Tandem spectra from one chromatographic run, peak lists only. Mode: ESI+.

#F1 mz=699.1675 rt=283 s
#M/Z	relative abundance
133.086	1000
177.111	622
89.059	519
124.080	336
221.137	310
146.093	283
102.067	254
155.098	249
166.090	190
188.103	168

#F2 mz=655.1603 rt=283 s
#M/Z	relative abundance
133.086	1000
89.060	886
177.111	744
124.080	556
188.102	333
199.124	292
146.092	189
168.106	186
175.094	186
166.093	174

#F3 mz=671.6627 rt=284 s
#M/Z	relative abundance
133.085	1000
177.111	740
89.059	357
166.089	332
188.103	304
221.140	302
124.081	226
168.108	219
146.093	202
102.067	198

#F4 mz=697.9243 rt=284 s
#M/Z	relative abundance
133.086	1000
177.111	634
155.098	407
89.060	399
124.080	380
102.067	323
146.093	307
221.139	265
199.125	221
144.077	210

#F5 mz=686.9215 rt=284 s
#M/Z	relative abundance
133.086	1000
177.112	621
89.059	453
124.080	344
146.094	260
102.067	242
155.098	184
199.125	155
221.137	142
188.103	126

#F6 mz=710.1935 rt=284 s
#M/Z	relative abundance
133.085	1000
89.060	594
177.112	505
124.080	326
102.067	251
146.094	227
155.099	203
221.138	162
188.103	130
166.090	125

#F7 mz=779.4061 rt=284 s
#M/Z	relative abundance
397.150	1000
415.161	872
398.156	405
747.361	391
98.083	292
97.076	269
101.106	245
151.074	229
99.091	228
416.163	202

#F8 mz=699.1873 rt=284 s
#M/Z	relative abundance
133.085	1000
177.112	789
89.059	502
124.080	363
155.098	363
102.068	308
146.093	234
188.103	226
221.137	220
199.124	156

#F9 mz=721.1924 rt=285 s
#M/Z	relative abundance
133.085	1000
177.111	638
89.059	478
124.080	297
221.139	296
155.098	218
102.067	200
146.094	184
199.123	155
168.106	139

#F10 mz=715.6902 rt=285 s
#M/Z	relative abundance
133.085	1000
177.112	733
89.059	621
166.089	297
155.099	261
221.138	238
144.077	227
124.080	201
102.067	193
188.103	191

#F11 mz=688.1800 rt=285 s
#M/Z	relative abundance
133.085	1000
89.059	572
177.111	536
124.080	440
155.098	403
102.067	328
146.093	242
221.140	234
166.089	215
210.118	153

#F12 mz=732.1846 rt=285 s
#M/Z	relative abundance
133.086	1000
177.111	751
89.059	480
124.080	344
221.138	342
146.093	324
155.099	304
102.067	237
166.090	200
87.044	196

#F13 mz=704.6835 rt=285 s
#M/Z	relative abundance
133.085	1000
177.112	731
89.059	511
102.067	335
166.089	301
144.076	282
254.141	263
188.101	262
124.080	254
221.139	246

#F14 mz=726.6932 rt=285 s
#M/Z	relative abundance
133.085	1000
177.111	766
89.059	611
221.138	368
166.089	357
124.079	314
188.102	273
146.092	270
144.076	252
210.115	193

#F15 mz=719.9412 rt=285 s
#M/Z	relative abundance
133.085	1000
177.112	605
89.060	442
124.080	328
221.139	301
155.097	258
146.093	211
166.089	202
102.067	184
188.103	151

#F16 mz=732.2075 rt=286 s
#M/Z	relative abundance
133.086	1000
177.111	618
89.059	465
124.080	347
221.138	276
155.098	232
102.068	214
199.124	206
146.095	196
188.103	183

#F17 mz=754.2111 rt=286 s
#M/Z	relative abundance
133.086	1000
177.112	646
89.059	385
221.138	314
124.080	241
166.090	225
146.094	222
155.098	209
199.125	185
265.164	164

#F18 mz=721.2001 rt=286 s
#M/Z	relative abundance
133.086	1000
177.112	801
89.060	599
221.137	391
146.093	382
102.067	338
87.044	274
124.080	259
265.164	239
155.099	224

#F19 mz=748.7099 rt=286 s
#M/Z	relative abundance
133.086	1000
177.112	734
89.060	409
188.104	341
144.077	291
124.080	266
146.093	242
221.138	239
102.068	238
166.089	213

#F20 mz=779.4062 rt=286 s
#M/Z	relative abundance
133.085	1000
89.059	712
177.112	488
397.151	366
166.090	358
144.077	332
415.159	332
776.192	288
102.068	252
98.083	229

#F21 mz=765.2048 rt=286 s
#M/Z	relative abundance
133.085	1000
177.112	725
89.060	438
221.138	323
124.080	291
155.099	271
146.093	268
102.067	195
199.124	180
265.163	175

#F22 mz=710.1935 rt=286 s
#M/Z	relative abundance
133.085	1000
177.112	769
124.081	454
89.059	428
221.137	292
155.098	251
168.104	215
166.089	197
210.116	176
144.076	156

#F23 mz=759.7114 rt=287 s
#M/Z	relative abundance
133.086	1000
177.112	890
89.060	446
221.138	358
144.076	308
102.068	290
124.080	284
166.090	274
146.094	259
188.103	244

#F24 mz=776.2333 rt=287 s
#M/Z	relative abundance
133.086	1000
177.113	668
89.060	533
124.080	360
221.138	337
155.099	237
146.093	229
199.125	225
102.068	196
166.090	157

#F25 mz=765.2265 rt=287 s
#M/Z	relative abundance
133.086	1000
177.112	721
89.060	400
221.137	331
155.099	267
124.080	220
199.126	192
146.093	189
102.068	188
166.089	184

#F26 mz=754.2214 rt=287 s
#M/Z	relative abundance
133.085	1000
177.112	625
89.060	361
124.080	321
155.099	271
221.140	258
199.124	240
146.093	219
168.107	178
102.067	163

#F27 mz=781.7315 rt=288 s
#M/Z	relative abundance
133.085	1000
177.112	796
89.060	492
166.090	329
210.117	274
747.363	271
124.080	225
232.130	216
199.126	216
221.139	208

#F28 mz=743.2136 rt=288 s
#M/Z	relative abundance
133.086	1000
177.113	614
221.136	448
124.081	336
89.060	332
155.099	271
146.094	242
144.076	228
188.103	227
265.166	221

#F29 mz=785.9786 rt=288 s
#M/Z	relative abundance
133.085	1000
177.112	686
221.138	404
89.060	373
155.099	268
199.124	228
124.080	226
146.094	191
243.152	177
102.068	162

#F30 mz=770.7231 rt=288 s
#M/Z	relative abundance
133.086	1000
177.111	718
89.059	489
188.103	346
166.089	331
221.136	297
144.077	246
124.080	242
146.092	192
155.098	185

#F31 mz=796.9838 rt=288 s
#M/Z	relative abundance
133.086	1000
177.112	568
89.059	464
221.139	319
124.081	226
146.094	216
155.099	198
265.164	146
199.125	134
102.067	132

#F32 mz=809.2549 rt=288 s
#M/Z	relative abundance
133.085	1000
177.112	702
89.060	544
221.138	371
124.080	270
146.094	245
155.098	236
199.125	223
265.162	172
168.107	170

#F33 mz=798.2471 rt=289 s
#M/Z	relative abundance
133.085	1000
177.111	769
89.060	440
221.139	406
124.080	398
155.099	278
146.093	275
166.089	248
265.162	228
199.125	205

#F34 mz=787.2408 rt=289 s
#M/Z	relative abundance
133.085	1000
177.111	744
265.165	305
89.059	294
221.138	284
146.093	262
199.125	245
155.099	231
243.150	200
102.067	199

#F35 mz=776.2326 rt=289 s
#M/Z	relative abundance
133.085	1000
177.112	776
89.059	439
221.137	390
155.099	332
124.081	271
199.126	210
232.131	181
102.067	147
188.104	147

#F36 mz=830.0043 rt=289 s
#M/Z	relative abundance
133.085	1000
177.112	788
89.059	385
221.138	330
265.165	230
146.093	220
199.124	219
155.099	179
124.080	170
168.106	157

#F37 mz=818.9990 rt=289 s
#M/Z	relative abundance
133.085	1000
177.111	724
89.060	408
146.093	360
221.139	336
199.125	237
155.098	216
124.080	215
168.107	175
102.067	167

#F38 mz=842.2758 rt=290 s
#M/Z	relative abundance
133.085	1000
177.112	810
89.059	520
221.137	358
146.093	273
124.081	250
155.098	203
199.123	193
175.096	174
117.091	154

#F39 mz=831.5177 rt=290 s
#M/Z	relative abundance
133.085	1000
177.111	947
221.138	471
89.059	468
155.098	301
199.125	297
188.104	240
124.080	236
309.192	219
144.075	182

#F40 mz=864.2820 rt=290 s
#M/Z	relative abundance
133.085	1000
177.111	737
221.137	461
89.059	378
155.098	296
146.093	247
243.150	224
265.164	209
199.124	204
124.080	166

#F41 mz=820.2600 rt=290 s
#M/Z	relative abundance
133.085	1000
177.112	775
89.059	319
124.080	261
221.139	248
199.125	202
146.093	176
102.067	171
155.099	156
117.091	142

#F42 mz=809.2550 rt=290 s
#M/Z	relative abundance
133.085	1000
177.111	776
89.060	653
221.136	393
155.097	367
146.093	336
188.101	297
190.118	261
168.106	241
124.079	193

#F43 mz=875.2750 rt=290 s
#M/Z	relative abundance
177.112	1000
133.086	973
221.138	598
89.059	594
199.125	314
124.080	263
117.090	235
265.162	223
146.094	218
155.099	183

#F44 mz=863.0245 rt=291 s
#M/Z	relative abundance
133.085	1000
177.110	819
89.059	405
221.136	325
155.098	243
190.118	211
199.126	208
265.164	202
124.080	194
146.092	183

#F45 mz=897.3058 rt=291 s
#M/Z	relative abundance
133.085	1000
177.110	881
89.059	422
221.137	343
199.123	212
117.090	193
243.149	180
265.161	179
155.096	171
124.079	158

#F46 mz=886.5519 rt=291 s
#M/Z	relative abundance
133.084	1000
177.111	831
221.137	522
89.059	374
199.125	354
155.098	314
124.080	292
265.163	249
243.151	212
117.090	205

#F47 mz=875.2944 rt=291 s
#M/Z	relative abundance
133.084	1000
177.111	993
221.137	460
89.058	402
155.098	250
124.079	240
265.161	196
146.091	177
254.138	167
243.147	165

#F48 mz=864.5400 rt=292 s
#M/Z	relative abundance
133.084	1000
177.111	755
221.135	523
199.124	448
89.059	447
168.104	340
243.148	322
265.163	298
124.078	295
155.097	291

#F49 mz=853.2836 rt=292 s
#M/Z	relative abundance
133.085	1000
177.111	939
89.059	490
221.138	477
146.091	469
168.106	304
87.044	303
243.149	302
124.079	271
265.163	229

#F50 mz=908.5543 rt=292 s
#M/Z	relative abundance
133.084	1000
177.111	819
89.059	416
221.136	412
199.123	270
243.153	222
155.098	202
265.161	186
124.079	161
168.105	146

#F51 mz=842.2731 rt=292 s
#M/Z	relative abundance
133.084	1000
177.112	738
89.059	684
221.138	529
168.104	398
265.161	346
155.096	300
146.094	241
199.123	218
243.149	193

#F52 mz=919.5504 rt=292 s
#M/Z	relative abundance
133.085	1000
177.112	624
221.137	351
89.059	298
265.162	234
155.097	233
243.150	203
199.124	184
87.043	157
168.106	124

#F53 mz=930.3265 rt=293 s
#M/Z	relative abundance
133.083	1000
177.109	736
89.057	531
221.134	431
146.091	283
199.120	201
155.095	199
117.088	180
168.104	176
265.161	163

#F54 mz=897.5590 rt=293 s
#M/Z	relative abundance
133.083	1000
177.109	634
199.121	341
221.136	331
89.057	314
243.143	233
309.184	212
124.077	202
155.094	186
168.104	163

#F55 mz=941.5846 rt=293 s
#M/Z	relative abundance
133.083	1000
177.109	881
265.159	446
221.137	405
89.057	343
243.147	257
117.088	234
146.090	208
199.123	197
309.179	170

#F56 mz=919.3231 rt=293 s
#M/Z	relative abundance
133.083	1000
177.108	687
221.134	571
89.057	483
199.120	322
124.077	312
265.158	301
353.207	231
131.068	218
146.091	200

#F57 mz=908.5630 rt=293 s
#M/Z	relative abundance
133.083	1000
177.109	563
89.059	519
221.135	399
265.160	201
199.121	196
124.079	190
309.180	152
102.064	142
146.087	136

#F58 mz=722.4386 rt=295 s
#M/Z	relative abundance
133.083	1000
89.058	591
177.109	535
166.087	433
124.078	351
188.099	326
144.073	298
221.133	232
210.111	217
254.141	169

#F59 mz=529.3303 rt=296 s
#M/Z	relative abundance
133.083	1000
89.059	671
124.079	530
177.109	393
102.065	328
80.054	224
144.075	194
146.091	181
73.027	170
155.095	149

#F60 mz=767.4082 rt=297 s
#M/Z	relative abundance
399.164	1000
151.074	682
179.104	355
133.084	335
95.049	326
163.111	309
191.104	279
101.107	270
89.058	266
231.136	214

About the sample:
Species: Homo sapiens
Instrument: maXis
Material: feces
Clinical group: inflammatory bowel disease
Title: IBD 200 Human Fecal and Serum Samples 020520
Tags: human, fecal, IBD
